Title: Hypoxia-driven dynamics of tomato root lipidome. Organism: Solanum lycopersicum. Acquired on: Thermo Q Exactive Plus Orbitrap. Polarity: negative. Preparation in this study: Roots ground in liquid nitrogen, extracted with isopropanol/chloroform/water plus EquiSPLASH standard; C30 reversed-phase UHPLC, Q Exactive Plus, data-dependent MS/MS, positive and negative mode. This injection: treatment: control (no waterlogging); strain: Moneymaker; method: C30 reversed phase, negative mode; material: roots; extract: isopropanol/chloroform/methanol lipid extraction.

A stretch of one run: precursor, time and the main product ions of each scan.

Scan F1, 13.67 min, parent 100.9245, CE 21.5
**>25%** 100.925
**<5%** 71.009,71.013,83.929

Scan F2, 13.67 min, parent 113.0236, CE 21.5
**>25%** 68.994

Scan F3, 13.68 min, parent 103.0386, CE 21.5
**>25%** 57.033,100.924,103.039
**5-25%** 59.049,99.924

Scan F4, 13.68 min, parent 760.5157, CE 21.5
**>25%** 253.217,760.519
**5-25%** 255.232,269.248,270.251,279.232,280.237
**<5%** 91.920,98.042,152.994,220.154,256.237,294.253,410.738,516.627,740.218

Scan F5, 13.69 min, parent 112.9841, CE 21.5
**>25%** 68.994
**5-25%** 112.984

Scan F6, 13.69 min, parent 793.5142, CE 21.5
**>25%** 793.514
**5-25%** 88.171
**<5%** 70.754,70.758,88.165,206.880

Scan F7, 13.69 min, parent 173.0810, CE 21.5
**>25%** 68.879,68.883,111.080,173.081
**5-25%** 99.924,115.919,116.927,129.091,129.878
**<5%** 59.012,100.932,112.084,115.075,127.111,129.935

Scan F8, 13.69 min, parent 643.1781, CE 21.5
**>25%** 115.919,158.974
**5-25%** 100.932

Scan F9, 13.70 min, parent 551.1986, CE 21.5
**>25%** 112.984
**5-25%** 68.994

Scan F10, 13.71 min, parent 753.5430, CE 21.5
**>25%** 279.232,280.236,293.249,294.253,377.210,666.510,753.533
**5-25%** 78.958,241.217,288.293,395.221,424.285,637.639
**<5%** 74.058,87.107,152.995,167.175,229.223,470.001,750.486

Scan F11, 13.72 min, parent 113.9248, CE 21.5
**>25%** 68.994,69.998,113.925
**5-25%** 97.930
**<5%** 70.028

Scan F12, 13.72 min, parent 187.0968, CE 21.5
**>25%** 125.096,187.097
**5-25%** 142.897,143.898,158.892,159.893
**<5%** 59.012,99.924,116.928,126.099,143.071,143.107,169.086
